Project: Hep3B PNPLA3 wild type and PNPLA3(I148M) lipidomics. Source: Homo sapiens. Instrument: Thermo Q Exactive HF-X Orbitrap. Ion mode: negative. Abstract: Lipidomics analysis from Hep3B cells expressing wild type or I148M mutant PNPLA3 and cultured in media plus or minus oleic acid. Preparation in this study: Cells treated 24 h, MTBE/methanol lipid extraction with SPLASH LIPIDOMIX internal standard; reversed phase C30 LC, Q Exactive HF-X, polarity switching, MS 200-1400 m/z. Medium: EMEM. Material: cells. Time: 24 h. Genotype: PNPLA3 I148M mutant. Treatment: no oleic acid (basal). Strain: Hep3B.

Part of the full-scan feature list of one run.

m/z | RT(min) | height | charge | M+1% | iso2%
1570.0840 | 11.05 | 2.2e5 | 1 | 118 | -
214.1346 | 11.08 | 1.8e5 | - | - | -
1626.0927 | 11.09 | 2.4e5 | - | - | -
302.8295 | 11.09 | 1.5e5 | - | - | -
206.8912 | 11.09 | 1.2e5 | - | - | -
206.6399 | 11.11 | 2.2e5 | - | - | -
768.5469 | 11.12 | 2.4e5 | - | - | -
206.6454 | 11.12 | 2.1e5 | - | - | -
827.1279 | 11.12 | 1.9e5 | - | - | -
206.8959 | 11.12 | 9.2e4 | - | - | -
776.4377 | 11.15 | 2.6e5 | - | - | -
956.5202 | 11.15 | 2.0e5 | - | - | -
802.5154 | 11.15 | 1.9e5 | - | - | -
816.5312 | 11.15 | 1.7e5 | - | - | -
828.0171 | 11.15 | 1.3e5 | - | - | -
770.2796 | 11.16 | 3.2e5 | - | - | -
833.5277 | 11.16 | 3.1e5 | - | - | -
782.5324 | 11.16 | 2.4e5 | - | - | -
819.6803 | 11.16 | 2.3e5 | - | - | -
783.9048 | 11.16 | 1.8e5 | - | - | -
453.4309 | 11.18 | 1.3e5 | - | - | -
756.4783 | 11.19 | 2.2e5 | - | - | -
1636.1439 | 11.19 | 1.9e5 | - | - | -
823.5472 | 11.21 | 1.2e5 | - | - | -
912.5222 | 11.22 | 1.3e5 | - | - | -
1566.0736 | 11.24 | 2.7e5 | - | - | -
856.5117 | 11.24 | 2.6e5 | 1 | 72 | -
1643.1136 | 11.24 | 2.4e5 | - | - | -
1593.0922 | 11.24 | 2.0e5 | - | - | -
776.9267 | 11.24 | 1.5e5 | - | - | -
411.3842 | 11.24 | 1.4e5 | - | - | -
860.5454 | 11.25 | 2.7e5 | - | - | -
1446.0530 | 11.25 | 2.3e5 | - | - | -
836.5822 | 11.25 | 1.5e5 | - | - | -
715.5486 | 11.25 | 1.5e5 | - | - | -
794.6323 | 11.25 | 1.2e5 | - | - | -
689.5612 | 11.27 | 2.3e5 | - | - | -
1574.0404 | 11.28 | 2.9e5 | 1 | 100 | -
467.4470 | 11.28 | 1.3e5 | - | - | -
1454.0221 | 11.30 | 2.7e5 | - | - | -
744.3907 | 11.30 | 2.2e5 | - | - | -
868.4665 | 11.31 | 2.2e5 | - | - | -
727.6497 | 11.31 | 1.5e5 | - | - | -
522.4893 | 11.31 | 1.5e5 | - | - | -
425.4002 | 11.32 | 1.4e5 | - | - | -
200.6401 | 11.34 | 1.9e5 | - | - | -
802.1331 | 11.35 | 2.3e5 | - | - | -
1592.0832 | 11.35 | 2.0e5 | - | - | -
200.6448 | 11.37 | 1.6e5 | - | - | -
887.0414 | 11.38 | 2.6e5 | - | - | -
802.9800 | 11.38 | 2.5e5 | - | - | -
795.9755 | 11.38 | 2.4e5 | - | - | -
771.7380 | 11.38 | 1.8e5 | - | - | -
1015.5090 | 11.40 | 3.1e5 | 1 | 48 | -
221.6442 | 11.40 | 2.5e5 | - | - | -
1518.0703 | 11.40 | 2.3e5 | - | - | -
770.7206 | 11.41 | 3.0e5 | - | - | -
758.4008 | 11.41 | 2.5e5 | - | - | -
221.6383 | 11.41 | 2.4e5 | - | - | -
311.1685 | 11.43 | 2.6e5 | - | - | -
890.5672 | 11.43 | 2.5e5 | - | - | -
776.5873 | 11.43 | 2.2e5 | - | - | -
302.8285 | 11.43 | 2.0e5 | - | - | -
799.5333 | 11.43 | 2.0e5 | - | - | -
232.9312 | 11.44 | 2.6e5 | - | - | -
744.5459 | 11.44 | 2.5e5 | - | - | -
873.5529 | 11.44 | 1.7e5 | - | - | -
325.1840 | 11.44 | 1.5e5 | - | - | -
299.9188 | 11.45 | 2.7e5 | - | - | -
809.2276 | 11.45 | 2.1e5 | - | - | -
710.6502 | 11.45 | 1.8e5 | - | - | -
932.5180 | 11.45 | 1.7e5 | - | - | -
1299.7767 | 11.47 | 2.4e5 | 1 | 61 | -
1588.1446 | 11.47 | 2.0e5 | - | - | -
220.8770 | 11.47 | 1.1e5 | - | - | -
806.4960 | 11.47 | 1.0e5 | - | - | -
453.4313 | 11.48 | 1.9e5 | - | - | -
793.5449 | 11.48 | 1.8e5 | - | - | -
802.1558 | 11.48 | 1.3e5 | - | - | -
835.5713 | 11.48 | 1.0e5 | - | - | -
938.5357 | 11.50 | 1.3e5 | - | - | -
1612.1462 | 11.50 | 1.0e5 | - | - | -
832.5874 | 11.51 | 1.9e5 | - | - | -
1544.0885 | 11.51 | 1.4e5 | - | - | -
898.5698 | 11.51 | 1.3e5 | - | - | -
845.5346 | 11.51 | 1.2e5 | - | - | -
933.5225 | 11.51 | 1.1e5 | - | - | -
828.1363 | 11.51 | 8.8e4 | - | - | -
773.5755 | 11.51 | 8.7e4 | - | - | -
1610.1355 | 11.51 | 8.4e4 | - | - | -
216.8793 | 11.51 | 8.3e4 | - | - | -
236.1052 | 11.51 | 6.7e4 | - | - | -
1472.0685 | 11.53 | 2.6e5 | 1 | 103 | -
214.1346 | 11.53 | 1.4e5 | - | - | -
673.4816 | 11.53 | 8.7e4 | - | - | -
718.5209 | 11.53 | 8.5e4 | - | - | -
850.4838 | 11.54 | 1.2e5 | - | - | -
819.5512 | 11.54 | 1.1e5 | - | - | -
221.1545 | 11.54 | 7.3e4 | - | - | -
1613.1511 | 11.56 | 1.1e5 | - | - | -
894.5478 | 11.56 | 1.0e5 | - | - | -
1446.0503 | 11.56 | 8.2e4 | - | - | -
743.5951 | 11.56 | 7.9e4 | - | - | -
720.1085 | 11.56 | 7.6e4 | - | - | -
200.6451 | 11.56 | 7.1e4 | - | - | -
207.1444 | 11.56 | 5.3e4 | - | - | -
249.9637 | 11.57 | 5.5e4 | - | - | -
844.4660 | 11.59 | 1.3e5 | - | - | -
854.5133 | 11.59 | 8.8e4 | - | - | -
339.1998 | 11.59 | 8.2e4 | - | - | -
1499.0870 | 11.60 | 2.1e5 | 1 | 52 | -
1568.0876 | 11.60 | 2.1e5 | 1 | 95 | 49
1594.1015 | 11.60 | 1.5e5 | 1 | 93 | -
701.5562 | 11.60 | 9.8e4 | - | - | -
1456.0375 | 11.60 | 9.8e4 | 1 | 74 | -
1542.0684 | 11.60 | 9.3e4 | - | - | -
812.5817 | 11.60 | 9.2e4 | - | - | -
1592.0809 | 11.60 | 8.7e4 | - | - | -
594.5101 | 11.60 | 7.0e4 | - | - | -
297.1532 | 11.60 | 6.7e4 | - | - | -
878.5156 | 11.62 | 2.2e5 | 1 | 72 | -
900.4985 | 11.62 | 1.5e5 | 1 | 51 | -
723.4980 | 11.62 | 1.3e5 | - | - | -
734.6873 | 11.62 | 1.0e5 | - | - | -
1503.0444 | 11.62 | 9.8e4 | - | - | -
527.4667 | 11.62 | 6.9e4 | - | - | -
735.5816 | 11.63 | 1.9e5 | 1 | 42 | -
1482.0540 | 11.63 | 1.4e5 | 1 | 78 | -
870.4816 | 11.63 | 1.2e5 | - | - | -
202.6373 | 11.63 | 6.9e4 | - | - | -
202.6325 | 11.63 | 6.8e4 | - | - | -
216.8792 | 11.63 | 4.9e4 | - | - | -
1552.0578 | 11.65 | 2.5e5 | 1 | 97 | -
895.4862 | 11.65 | 1.3e5 | - | - | -
740.1531 | 11.65 | 1.1e5 | - | - | -
1622.0575 | 11.65 | 1.0e5 | - | - | -
226.9782 | 11.65 | 9.0e4 | - | - | -
795.6347 | 11.65 | 8.4e4 | - | - | -
482.3347 | 11.65 | 6.9e4 | - | - | -
1574.0437 | 11.65 | 6.8e4 | - | - | -
748.6159 | 11.65 | 6.8e4 | - | - | -
219.8783 | 11.65 | 6.8e4 | - | - | -
210.9688 | 11.65 | 5.0e4 | - | - | -
214.5133 | 11.66 | 1.4e5 | - | - | -
299.9191 | 11.66 | 1.4e5 | - | - | -
876.4989 | 11.66 | 1.3e5 | - | - | -
1534.1042 | 11.66 | 9.4e4 | - | - | -
302.8281 | 11.66 | 6.2e4 | - | - | -
426.4029 | 11.66 | 5.9e4 | - | - | -
890.5916 | 11.68 | 1.5e5 | - | - | -
742.6322 | 11.68 | 1.3e5 | - | - | -
814.5008 | 11.68 | 9.3e4 | - | - | -
715.6119 | 11.68 | 7.3e4 | - | - | -
297.1623 | 11.68 | 7.2e4 | - | - | -
1578.0700 | 11.68 | 6.4e4 | - | - | -
858.5239 | 11.69 | 2.1e5 | - | - | -
455.4105 | 11.69 | 9.1e4 | - | - | -
843.5893 | 11.69 | 7.0e4 | - | - | -
904.5335 | 11.71 | 7.7e4 | - | - | -
704.5230 | 11.72 | 2.0e5 | 1 | 49 | -
739.5899 | 11.74 | 6.9e4 | - | - | -
468.4500 | 11.74 | 6.2e4 | - | - | -
734.5349 | 11.75 | 1.4e5 | - | - | -
1555.1649 | 11.75 | 1.3e5 | 1 | 82 | -
927.5621 | 11.76 | 1.1e5 | - | - | -
1550.2121 | 11.78 | 1.9e5 | 1 | 90 | 42
797.1965 | 11.78 | 1.3e5 | - | - | -
787.5710 | 11.78 | 1.0e5 | - | - | -
440.4194 | 11.78 | 7.1e4 | - | - | -
219.8783 | 11.78 | 5.6e4 | - | - | -
203.0597 | 11.78 | 5.2e4 | - | - | -
933.5793 | 11.79 | 1.4e5 | - | - | -
1563.1338 | 11.79 | 1.2e5 | 1 | 78 | -
959.5364 | 11.79 | 7.8e4 | - | - | -
280.9830 | 11.79 | 5.0e4 | - | - | -
904.6076 | 11.81 | 2.0e5 | - | - | -
795.5911 | 11.81 | 1.3e5 | - | - | -
964.5508 | 11.81 | 1.3e5 | - | - | -
791.0826 | 11.81 | 1.2e5 | - | - | -
804.2076 | 11.81 | 1.1e5 | - | - | -
1529.1467 | 11.81 | 1.1e5 | 1 | 68 | -
1539.1309 | 11.81 | 1.0e5 | - | - | -
821.6705 | 11.81 | 9.8e4 | - | - | -
797.1828 | 11.81 | 7.8e4 | - | - | -
207.1442 | 11.81 | 7.4e4 | - | - | -
769.5594 | 11.82 | 3.1e5 | - | - | -
1581.1802 | 11.82 | 2.6e5 | 1 | 88 | 55
1543.1646 | 11.82 | 2.5e5 | 1 | 72 | 45
828.1512 | 11.82 | 7.7e4 | - | - | -
880.5975 | 11.84 | 3.1e5 | 1 | 26 | -
1574.1326 | 11.84 | 2.9e5 | 1 | 93 | 51
1612.1513 | 11.84 | 2.2e5 | 1 | 108 | 41
829.6718 | 11.84 | 1.1e5 | - | - | -
930.6227 | 11.84 | 8.8e4 | - | - | -
300.0963 | 11.84 | 8.1e4 | - | - | -
921.5216 | 11.84 | 7.0e4 | - | - | -
732.5462 | 11.84 | 6.6e4 | - | - | -
1600.1490 | 11.85 | 1.9e5 | - | - | -
828.1317 | 11.85 | 9.6e4 | - | - | -
1571.1070 | 11.85 | 8.4e4 | - | - | -
